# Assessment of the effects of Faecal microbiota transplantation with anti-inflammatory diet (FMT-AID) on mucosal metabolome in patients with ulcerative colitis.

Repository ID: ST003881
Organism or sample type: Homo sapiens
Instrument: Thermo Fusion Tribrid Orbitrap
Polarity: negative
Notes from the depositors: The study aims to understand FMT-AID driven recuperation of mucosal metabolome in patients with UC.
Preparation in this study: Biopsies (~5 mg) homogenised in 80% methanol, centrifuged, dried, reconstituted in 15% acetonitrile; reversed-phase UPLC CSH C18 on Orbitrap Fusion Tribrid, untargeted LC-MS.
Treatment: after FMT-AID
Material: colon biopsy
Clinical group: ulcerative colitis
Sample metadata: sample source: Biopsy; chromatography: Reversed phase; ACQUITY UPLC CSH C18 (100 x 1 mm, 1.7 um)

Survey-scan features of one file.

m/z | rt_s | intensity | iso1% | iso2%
91.0285 | 65 | 3.6e4 | - | -
188.0454 | 65 | 2.5e4 | - | -
195.7804 | 65 | 2.4e4 | - | -
126.9981 | 65 | 2.1e4 | - | -
420.0082 | 67 | 1.3e4 | - | -
223.8316 | 68 | 6.8e4 | - | -
206.8700 | 68 | 3.9e4 | - | -
245.8105 | 68 | 3.1e4 | - | -
226.0130 | 68 | 2.9e4 | - | -
200.9335 | 68 | 2.7e4 | - | -
164.8392 | 68 | 2.2e4 | - | -
230.9443 | 68 | 1.6e4 | - | -
316.9813 | 70 | 6.5e4 | - | -
611.1455 | 70 | 5.2e4 | - | -
157.8628 | 70 | 4.4e4 | - | -
211.0492 | 70 | 3.0e4 | - | -
78.9187 | 70 | 2.7e4 | - | -
136.9176 | 70 | 2.1e4 | - | -
235.8502 | 70 | 1.5e4 | - | -
176.8367 | 70 | 1.4e4 | - | -
177.0192 | 70 | 1.4e4 | - | -
199.8004 | 70 | 1.4e4 | - | -
144.8696 | 70 | 9.3e3 | - | -
152.0231 | 72 | 4.0e4 | - | -
114.0243 | 72 | 3.4e4 | - | -
318.9784 | 72 | 2.1e4 | - | -
275.8896 | 72 | 2.0e4 | - | -
250.9517 | 72 | 1.8e4 | - | -
122.8941 | 72 | 1.7e4 | - | -
358.0086 | 72 | 1.6e4 | - | -
171.8964 | 72 | 1.1e4 | - | -
349.0556 | 72 | 1.1e4 | - | -
161.0263 | 74 | 8.5e4 | - | -
208.9536 | 74 | 5.9e4 | - | -
217.8834 | 74 | 4.7e4 | - | -
127.8702 | 74 | 4.1e4 | - | -
89.0148 | 74 | 3.7e4 | - | -
223.9181 | 74 | 3.4e4 | - | -
80.9167 | 74 | 2.6e4 | - | -
188.9999 | 74 | 2.2e4 | - | -
